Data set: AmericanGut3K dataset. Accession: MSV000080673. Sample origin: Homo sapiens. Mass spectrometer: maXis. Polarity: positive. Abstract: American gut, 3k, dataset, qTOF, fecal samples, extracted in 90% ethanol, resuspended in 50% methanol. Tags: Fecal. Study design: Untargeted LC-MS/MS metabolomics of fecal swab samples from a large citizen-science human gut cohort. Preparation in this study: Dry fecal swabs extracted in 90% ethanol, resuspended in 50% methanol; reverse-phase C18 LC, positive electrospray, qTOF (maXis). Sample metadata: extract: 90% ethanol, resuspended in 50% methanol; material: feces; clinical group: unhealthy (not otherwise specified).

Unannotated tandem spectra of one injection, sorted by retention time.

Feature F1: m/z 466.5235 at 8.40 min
"mass","rel. int."
"76.0344","69.9"
"119.0783","41.3"
"190.9633","61.9"
"199.1646","46.0"
"201.1652","44.5"
"215.1794","41.3"
"231.1793","55.5"
"262.1180","63.5"
"283.1837","80.9"
"290.8955","53.9"
"300.0682","46.0"
"375.1550","47.6"
"451.3108","41.3"
"464.2892","100.0"

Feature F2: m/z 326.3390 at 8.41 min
"mass","rel. int."
"98.0952","3.9"
"159.1138","4.5"
"170.1530","4.0"
"174.9843","4.0"
"177.1080","4.2"
"207.2097","4.2"
"221.2350","8.6"
"278.2495","4.4"
"282.2764","4.7"
"284.2894","32.0"
"285.2677","4.0"
"285.2941","16.5"
"324.3316","7.5"
"326.3409","100.0"

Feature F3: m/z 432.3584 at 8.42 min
"mass","rel. int."
"83.0815","8.3"
"97.0986","7.1"
"98.9816","26.3"
"109.0997","25.0"
"151.0730","7.0"
"152.0816","6.0"
"164.0797","27.0"
"183.0023","7.0"
"189.0896","6.6"
"191.1053","100.0"
"203.1060","7.9"
"430.2916","7.0"
"430.3748","5.7"
"432.3588","73.9"

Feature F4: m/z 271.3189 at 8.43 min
"mass","rel. int."
"163.1470","44.6"
"175.0517","39.2"
"253.2085","25.7"
"271.3199","100.0"

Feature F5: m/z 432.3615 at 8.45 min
"mass","rel. int."
"98.9805","29.0"
"164.0816","33.9"
"165.0836","9.7"
"180.9775","12.4"
"189.0957","21.5"
"191.1043","86.8"
"192.1062","12.9"
"194.9919","9.4"
"197.0071","13.2"
"228.9968","9.1"
"295.3083","9.7"
"412.3601","11.6"
"430.3664","10.5"
"432.3617","100.0"

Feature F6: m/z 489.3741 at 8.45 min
"mass","rel. int."
"81.0286","7.5"
"85.1007","7.1"
"109.0966","5.6"
"117.0962","9.4"
"206.1999","6.4"
"209.1486","8.2"
"267.1847","9.4"
"311.2915","100.0"
"312.2922","24.5"
"313.3050","11.1"
"448.3471","7.1"
"471.5047","8.0"
"487.3187","11.3"
"487.3847","7.8"

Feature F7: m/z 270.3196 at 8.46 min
"mass","rel. int."
"85.1003","94.5"
"97.0615","88.9"
"107.0807","100.0"
"181.1459","47.2"

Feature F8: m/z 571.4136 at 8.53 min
"mass","rel. int."
"81.0271","11.7"
"115.1090","11.9"
"117.0896","14.9"
"157.1185","4.4"
"159.1162","4.7"
"173.1528","20.5"
"185.1281","4.5"
"214.1516","8.6"
"231.1980","8.0"
"272.2011","6.3"
"557.4565","7.2"
"568.4346","6.0"
"569.4001","100.0"
"571.4134","14.1"

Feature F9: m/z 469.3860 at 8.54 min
"mass","rel. int."
"81.0690","2.6"
"171.1409","3.0"
"188.2023","2.7"
"191.1010","3.1"
"227.1969","3.4"
"228.2039","3.0"
"404.3573","2.8"
"452.8039","3.9"
"466.3004","5.9"
"466.5291","12.6"
"467.1917","3.2"
"467.3373","24.9"
"467.5329","14.6"
"469.3808","100.0"

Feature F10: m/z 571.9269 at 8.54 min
"mass","rel. int."
"81.0298","6.5"
"115.1097","29.3"
"173.1511","17.0"
"185.1304","14.8"
"214.1527","7.4"
"227.2032","10.7"
"233.1729","5.9"
"244.1579","6.7"
"283.2563","6.1"
"289.2346","7.1"
"347.2860","7.5"
"557.4475","11.4"
"569.4026","100.0"
"570.4065","38.5"

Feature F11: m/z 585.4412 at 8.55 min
"mass","rel. int."
"87.0411","3.1"
"115.1116","2.0"
"117.0526","1.8"
"123.0790","1.8"
"227.1996","9.8"
"284.2794","2.3"
"301.1555","1.7"
"311.2946","2.3"
"465.4075","2.6"
"504.3518","2.0"
"582.3992","17.1"
"582.9114","14.5"
"583.4072","6.1"
"585.4359","100.0"

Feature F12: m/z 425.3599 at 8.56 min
"mass","rel. int."
"85.0632","7.9"
"87.0445","9.7"
"126.0854","7.4"
"137.1283","6.5"
"149.0419","6.5"
"149.1367","7.9"
"205.1969","7.2"
"251.1274","7.2"
"269.7407","8.9"
"280.3126","8.2"
"318.2487","7.2"
"387.1534","6.9"
"423.3674","6.5"
"425.3579","100.0"

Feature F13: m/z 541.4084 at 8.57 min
"mass","rel. int."
"87.0414","11.4"
"110.0996","3.5"
"115.0721","3.4"
"133.0831","3.1"
"177.1140","4.5"
"199.1342","4.5"
"282.2904","4.7"
"283.2588","9.0"
"283.2827","4.8"
"311.2544","3.7"
"312.2989","3.1"
"397.3736","3.2"
"417.2067","3.6"
"541.4070","100.0"

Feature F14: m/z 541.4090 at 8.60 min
"mass","rel. int."
"78.9649","3.1"
"87.0407","3.8"
"176.1271","2.6"
"199.1336","2.6"
"264.2695","2.9"
"283.2754","4.3"
"283.3008","2.9"
"299.2893","2.4"
"311.2992","2.4"
"313.2974","2.4"
"327.2060","2.7"
"538.5317","4.4"
"539.4301","3.0"
"541.4083","100.0"

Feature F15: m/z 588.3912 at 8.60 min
"mass","rel. int."
"87.0414","14.6"
"117.0910","9.5"
"133.0859","8.5"
"184.1765","5.3"
"227.1994","100.0"
"228.2000","9.9"
"233.1651","6.2"
"256.2298","5.0"
"271.2225","6.8"
"301.2088","8.5"
"585.4320","41.3"
"585.9066","16.0"
"586.4335","12.4"
"588.3848","64.0"

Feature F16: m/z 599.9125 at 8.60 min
"mass","rel. int."
"87.0424","5.6"
"103.0310","4.7"
"115.1062","3.6"
"139.1122","3.7"
"199.1644","6.9"
"200.1663","4.8"
"203.1257","5.1"
"227.1980","100.0"
"228.2016","22.2"
"255.2306","4.7"
"345.2383","3.6"
"596.4042","4.0"
"597.3723","8.7"
"597.4476","5.6"

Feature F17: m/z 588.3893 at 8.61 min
"mass","rel. int."
"117.0879","7.3"
"133.0827","13.2"
"183.1734","4.6"
"199.1642","5.6"
"227.1993","100.0"
"228.2014","18.9"
"255.2279","10.0"
"271.2248","4.8"
"311.2831","6.8"
"388.3114","3.9"
"585.4270","12.2"
"585.9173","13.9"
"586.4194","10.7"
"588.3854","80.1"

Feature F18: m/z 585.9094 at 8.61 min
"mass","rel. int."
"86.0572","4.5"
"163.1573","4.6"
"175.0920","3.6"
"177.1008","4.7"
"183.1764","4.9"
"227.1985","100.0"
"228.2026","5.6"
"345.2230","3.7"
"582.3560","4.2"
"582.8402","3.7"
"582.8974","5.7"
"582.9185","6.3"
"583.3776","3.3"
"585.9059","17.8"

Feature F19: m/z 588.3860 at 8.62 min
"mass","rel. int."
"87.0402","3.3"
"115.1110","3.5"
"157.1229","3.5"
"173.1535","3.4"
"183.1774","4.4"
"199.1702","6.3"
"227.1984","84.0"
"228.2022","18.9"
"233.1758","4.0"
"421.2487","3.2"
"585.4337","4.6"
"585.9062","19.2"
"586.4050","24.5"
"588.3870","100.0"

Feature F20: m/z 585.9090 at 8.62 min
"mass","rel. int."
"87.0406","5.9"
"89.0557","8.7"
"109.0981","4.7"
"171.1345","4.4"
"177.1091","6.7"
"183.1750","6.7"
"227.1987","100.0"
"228.2045","14.8"
"255.2284","9.0"
"256.2321","6.0"
"345.3366","4.6"
"582.8981","9.4"
"583.4110","4.4"
"585.9059","17.7"

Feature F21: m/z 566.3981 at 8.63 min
"mass","rel. int."
"117.0924","6.5"
"133.0847","10.0"
"177.1087","4.8"
"181.0668","4.8"
"227.1996","100.0"
"228.2015","17.6"
"283.2665","5.5"
"299.3013","4.6"
"309.3220","6.3"
"310.3059","9.0"
"311.2852","5.0"
"312.3009","5.4"
"563.3310","6.3"
"563.8945","7.4"

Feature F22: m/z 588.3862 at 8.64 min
"mass","rel. int."
"89.0557","2.3"
"117.0902","4.9"
"133.0791","2.9"
"133.0995","2.2"
"197.1120","2.4"
"199.1663","2.6"
"200.1784","3.0"
"227.1983","44.9"
"228.2036","12.8"
"255.2256","2.8"
"585.4365","4.0"
"585.9067","8.0"
"586.4114","12.1"
"588.3862","100.0"

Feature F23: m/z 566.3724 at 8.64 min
"mass","rel. int."
"89.0636","8.7"
"133.0824","4.3"
"137.0607","3.6"
"165.0953","3.8"
"227.1998","77.9"
"228.2030","23.1"
"229.2061","4.6"
"282.2745","3.4"
"309.2772","3.8"
"310.3091","7.1"
"311.2892","3.2"
"564.3989","6.0"
"564.4456","4.6"
"566.3704","100.0"

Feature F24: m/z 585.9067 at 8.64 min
"mass","rel. int."
"83.0847","4.4"
"117.0898","5.4"
"133.0963","5.7"
"177.1132","4.8"
"183.1744","4.9"
"199.1666","16.9"
"227.2010","100.0"
"228.2055","18.8"
"255.2334","7.6"
"457.2847","4.7"
"582.8720","4.3"
"583.4135","7.8"
"583.4752","4.6"
"585.9037","24.6"

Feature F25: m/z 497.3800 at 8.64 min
"mass","rel. int."
"85.0997","4.3"
"98.9821","6.2"
"109.1004","5.2"
"155.1013","5.4"
"175.0291","4.4"
"179.1391","4.4"
"181.1915","4.3"
"228.2244","5.2"
"374.3490","4.3"
"395.3654","7.8"
"453.8214","5.4"
"494.5707","12.9"
"495.5688","14.4"
"497.3820","100.0"

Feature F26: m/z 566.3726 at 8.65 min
"mass","rel. int."
"89.0584","4.7"
"95.0819","4.6"
"117.0532","4.8"
"133.0870","5.2"
"199.1698","4.7"
"227.1986","53.1"
"228.2037","12.1"
"233.1695","3.8"
"282.2769","4.5"
"310.3163","3.8"
"563.8980","4.6"
"564.3978","5.7"
"564.4606","4.6"
"566.3709","100.0"

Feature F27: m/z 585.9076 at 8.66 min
"mass","rel. int."
"109.0994","8.5"
"175.1290","9.1"
"197.1160","8.1"
"227.1990","100.0"
"228.2002","22.1"
"230.1459","8.1"
"233.1862","9.1"
"255.2347","10.3"
"283.2598","9.9"
"551.3152","9.9"
"582.8860","8.3"
"583.3599","16.0"
"583.4321","13.6"
"585.9065","50.0"

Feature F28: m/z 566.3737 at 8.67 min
"mass","rel. int."
"199.1695","6.1"
"227.1983","26.0"
"228.2027","8.2"
"255.2312","2.5"
"281.2891","2.4"
"282.2770","5.9"
"299.3081","2.9"
"310.3120","5.3"
"327.3404","2.0"
"525.7573","1.9"
"555.3812","2.2"
"563.8995","6.0"
"564.3941","7.2"
"566.3726","100.0"

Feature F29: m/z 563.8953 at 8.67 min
"mass","rel. int."
"227.1609","4.7"
"227.2004","100.0"
"228.1978","8.8"
"245.1908","3.8"
"255.2303","5.3"
"282.2808","7.7"
"299.3053","4.4"
"310.3101","14.3"
"311.2978","6.6"
"333.1934","4.5"
"443.3926","3.9"
"561.3240","10.2"
"561.4847","5.2"
"563.8915","8.2"

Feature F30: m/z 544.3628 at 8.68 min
"mass","rel. int."
"94.0696","3.3"
"95.0930","4.3"
"97.0992","3.5"
"155.0112","3.9"
"199.1662","8.1"
"227.1993","58.9"
"228.2000","5.4"
"229.2012","4.9"
"255.2322","8.0"
"273.1806","5.1"
"487.3173","4.1"
"516.2695","4.2"
"534.3465","4.1"
"544.3591","100.0"

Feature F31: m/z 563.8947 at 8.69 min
"mass","rel. int."
"95.0839","9.3"
"117.0899","24.0"
"171.1321","10.2"
"199.1656","10.8"
"227.1983","100.0"
"255.2259","15.1"
"282.2771","25.7"
"310.3099","22.4"
"311.2924","14.1"
"311.3173","9.7"
"560.4680","9.9"
"561.3204","30.2"
"562.3386","9.5"
"563.8883","16.4"

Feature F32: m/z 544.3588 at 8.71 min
"mass","rel. int."
"82.9429","4.6"
"108.0835","7.1"
"117.0890","6.0"
"133.0837","4.3"
"171.1365","5.3"
"191.1755","3.5"
"199.1665","8.5"
"206.8798","3.6"
"227.1979","38.6"
"255.2276","3.9"
"318.2337","5.6"
"527.4791","4.0"
"542.3859","6.3"
"544.3597","100.0"

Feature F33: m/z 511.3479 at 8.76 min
"mass","rel. int."
"81.0295","4.8"
"113.1319","5.0"
"211.2088","4.8"
"224.1732","4.8"
"227.2007","20.9"
"256.2581","9.5"
"257.2633","8.4"
"270.3086","4.7"
"282.2761","4.7"
"283.2535","5.7"
"369.3582","5.5"
"508.5457","100.0"
"508.6066","7.1"
"509.5484","47.4"

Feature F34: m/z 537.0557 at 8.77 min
"mass","rel. int."
"87.0459","11.5"
"117.0898","25.1"
"118.0909","20.3"
"133.0845","11.2"
"142.0228","18.6"
"175.1334","22.4"
"197.1102","10.8"
"233.1796","23.4"
"282.2765","100.0"
"311.3008","28.8"
"371.1176","11.9"
"373.1009","11.2"
"486.9478","12.5"
"534.3601","16.9"

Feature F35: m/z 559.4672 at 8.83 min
"mass","rel. int."
"87.0422","12.3"
"107.9304","9.3"
"117.0930","24.0"
"127.0688","12.5"
"135.1169","8.8"
"175.1328","8.8"
"283.2422","12.8"
"348.2701","14.9"
"387.3199","10.7"
"541.3849","13.1"
"556.4338","11.7"
"557.4555","39.2"
"557.5876","10.9"
"559.4730","100.0"

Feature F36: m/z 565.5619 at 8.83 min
"mass","rel. int."
"111.0744","8.5"
"175.1301","15.2"
"233.1710","8.5"
"273.2149","7.9"
"282.2794","53.4"
"283.2811","17.8"
"300.3084","8.5"
"309.3264","9.5"
"310.3115","58.4"
"311.2989","15.5"
"327.3331","16.9"
"483.4482","8.3"
"550.4777","8.1"
"565.5667","100.0"

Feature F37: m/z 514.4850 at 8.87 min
"mass","rel. int."
"97.0972","25.9"
"98.9821","31.0"
"131.0388","25.9"
"145.0955","28.4"
"167.0877","26.7"
"176.9620","54.3"
"181.1602","27.6"
"212.2393","28.4"
"256.2568","49.1"
"420.1580","27.6"
"497.4849","30.2"
"511.3990","42.2"
"512.4057","43.1"
"514.4902","100.0"

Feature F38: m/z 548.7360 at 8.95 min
"mass","rel. int."
"101.0904","8.1"
"117.0897","100.0"
"118.0849","6.5"
"171.1159","5.5"
"175.1312","34.1"
"176.1389","7.8"
"204.1542","9.9"
"233.1837","8.9"
"261.1835","6.8"
"303.2312","5.5"
"311.3009","9.1"
"349.2490","5.5"
"383.1073","7.3"
"425.3063","9.1"

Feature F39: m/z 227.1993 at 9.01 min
"mass","rel. int."
"83.0834","17.4"
"109.0967","11.5"
"157.9815","6.2"
"169.1205","8.9"
"211.1249","12.4"
"227.1973","100.0"

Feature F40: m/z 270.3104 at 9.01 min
"mass","rel. int."
"125.0687","4.7"
"127.1289","1.9"
"227.2478","3.5"
"251.1306","2.6"
"270.3132","100.0"

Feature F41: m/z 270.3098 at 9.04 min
"mass","rel. int."
"85.1005","5.6"
"155.1802","2.7"
"165.1251","2.3"
"253.1953","3.9"
"268.2588","3.4"
"270.3126","100.0"

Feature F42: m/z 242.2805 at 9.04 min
"mass","rel. int."
"83.0866","5.0"
"85.0981","13.6"
"95.0823","3.7"
"167.1382","2.8"
"211.8620","2.2"
"242.2813","100.0"

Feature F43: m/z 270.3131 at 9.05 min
"mass","rel. int."
"86.1013","1.8"
"112.0609","2.7"
"253.1190","2.3"
"270.3141","100.0"

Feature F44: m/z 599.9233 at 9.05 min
"mass","rel. int."
"85.0619","15.9"
"87.0409","25.1"
"144.0684","15.0"
"171.1329","15.0"
"223.2016","18.1"
"227.1993","100.0"
"228.2016","26.9"
"255.2288","66.1"
"256.2325","39.2"
"280.2278","15.9"
"437.3614","21.6"
"451.2733","19.4"
"597.4281","15.4"
"599.9164","33.5"

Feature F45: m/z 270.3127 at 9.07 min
"mass","rel. int."
"85.0975","2.3"
"98.9832","1.9"
"191.1769","2.4"
"229.8417","3.5"
"270.3142","100.0"

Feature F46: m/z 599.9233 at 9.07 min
"mass","rel. int."
"81.0298","17.1"
"87.0424","37.8"
"99.1179","15.3"
"115.1131","15.3"
"145.0922","19.4"
"210.9948","18.9"
"227.1971","85.6"
"253.2207","15.8"
"255.2323","100.0"
"257.2427","17.6"
"537.4515","21.2"
"557.2896","15.8"
"591.9266","23.0"
"598.4100","19.8"

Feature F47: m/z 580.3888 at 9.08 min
"mass","rel. int."
"117.0875","7.5"
"163.1056","4.5"
"179.1781","4.6"
"227.1993","21.5"
"233.1698","4.8"
"255.2286","11.6"
"256.2382","6.0"
"445.3972","5.3"
"478.4029","5.6"
"559.4646","5.3"
"561.4825","7.5"
"577.9155","10.5"
"578.4205","8.7"
"580.3851","100.0"

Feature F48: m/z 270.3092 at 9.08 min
"mass","rel. int."
"88.0726","3.7"
"107.0790","3.3"
"184.1243","2.5"
"213.1203","2.6"
"254.2054","2.5"
"270.3128","100.0"

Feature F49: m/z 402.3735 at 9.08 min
"mass","rel. int."
"133.0825","10.5"
"145.1022","4.7"
"150.0884","13.6"
"197.8852","7.1"
"206.1000","5.6"
"220.1758","10.0"
"318.9582","5.6"
"344.3330","4.0"
"400.2968","8.2"
"400.3498","4.5"
"402.3760","100.0"

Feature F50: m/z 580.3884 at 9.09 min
"mass","rel. int."
"81.0289","7.5"
"87.0436","5.6"
"227.1991","27.7"
"255.2313","15.6"
"256.2303","6.4"
"324.2905","5.5"
"559.4702","7.7"
"561.5005","8.6"
"563.4948","6.3"
"577.3807","6.2"
"577.4846","8.2"
"577.9129","10.0"
"578.4170","8.3"
"580.3877","100.0"

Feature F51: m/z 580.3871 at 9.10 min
"mass","rel. int."
"175.1288","8.9"
"227.2054","4.0"
"255.2335","17.3"
"256.2401","3.3"
"273.1852","3.0"
"281.2965","3.5"
"302.7099","3.2"
"310.3120","3.3"
"559.4722","4.6"
"560.4747","3.6"
"577.3414","3.0"
"577.9072","7.9"
"578.4512","5.8"
"580.3870","100.0"

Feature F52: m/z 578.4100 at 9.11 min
"mass","rel. int."
"115.0732","35.3"
"117.0877","54.1"
"175.1297","51.2"
"186.1203","41.8"
"227.1990","60.0"
"233.1698","45.3"
"255.2321","81.8"
"291.2389","35.3"
"310.3072","40.0"
"324.2907","37.6"
"461.3680","36.5"
"575.3787","100.0"
"576.3782","62.9"
"578.4087","42.4"

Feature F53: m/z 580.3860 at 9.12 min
"mass","rel. int."
"107.0888","8.6"
"117.0883","25.0"
"175.1276","12.4"
"227.1935","11.7"
"255.2320","14.4"
"268.3106","6.5"
"302.2094","9.7"
"365.2695","7.4"
"538.5650","6.4"
"541.4655","7.3"
"577.4106","7.0"
"577.9072","6.8"
"578.4110","6.7"
"580.3869","100.0"

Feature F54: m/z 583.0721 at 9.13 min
"mass","rel. int."
"81.0297","11.1"
"117.0890","16.5"
"186.1261","8.5"
"219.1757","6.8"
"233.1709","8.2"
"273.1872","7.8"
"326.1726","6.5"
"579.5389","8.1"
"580.3249","6.6"
"580.3911","88.9"
"580.5292","10.8"
"580.5873","6.9"
"580.8865","100.0"
"581.3975","30.2"

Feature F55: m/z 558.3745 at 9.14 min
"mass","rel. int."
"100.1189","5.1"
"123.1120","5.1"
"124.0821","8.0"
"133.0800","5.8"
"197.1865","5.6"
"212.2160","6.3"
"227.1969","9.3"
"241.1884","5.6"
"245.1568","5.1"
"255.2267","6.6"
"555.4260","5.9"
"556.3688","7.7"
"556.3935","10.0"
"558.3798","100.0"

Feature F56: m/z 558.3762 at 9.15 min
"mass","rel. int."
"124.0855","36.4"
"175.1345","6.8"
"179.1745","6.8"
"193.1939","6.8"
"206.1398","6.4"
"227.1989","11.5"
"237.2193","8.0"
"255.2303","9.9"
"261.1671","12.0"
"262.2539","14.3"
"273.2049","6.4"
"555.4610","6.4"
"555.9028","11.2"
"558.3713","100.0"

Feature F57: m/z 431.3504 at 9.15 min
"mass","rel. int."
"98.9822","100.0"
"117.0044","8.0"
"141.1616","7.6"
"149.0588","16.0"
"163.1113","10.5"
"165.0942","15.0"
"167.0679","35.6"
"175.1099","12.9"
"207.1018","9.5"
"267.1726","11.8"
"311.2892","11.8"
"429.2866","18.8"
"429.3663","27.6"
"431.3478","69.2"

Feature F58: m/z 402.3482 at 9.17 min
"mass","rel. int."
"83.0879","7.0"
"85.0988","6.0"
"132.0772","5.3"
"136.0494","27.3"
"137.0557","32.8"
"138.0648","24.3"
"145.0608","5.6"
"149.0938","7.0"
"150.0640","10.7"
"177.0879","44.3"
"206.1211","7.2"
"234.1600","5.8"
"400.3663","5.3"
"402.3489","100.0"

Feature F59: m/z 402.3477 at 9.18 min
"mass","rel. int."
"136.0535","12.8"
"137.0558","19.1"
"138.0616","10.0"
"150.0651","6.6"
"177.0923","17.9"
"178.0916","9.7"
"317.2053","3.4"
"362.9516","3.6"
"396.8245","3.6"
"399.2369","4.6"
"400.2273","11.7"
"400.3063","4.7"
"400.3901","7.6"
"402.3474","100.0"

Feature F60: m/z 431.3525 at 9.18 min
"mass","rel. int."
"85.1014","5.1"
"98.9811","100.0"
"151.0741","9.9"
"153.0861","5.9"
"165.0435","7.0"
"167.0673","25.9"
"193.0829","6.6"
"207.0990","8.8"
"267.1683","6.9"
"415.2582","6.2"
"429.3002","9.9"
"429.3201","11.5"
"429.3742","9.4"
"431.3476","60.0"
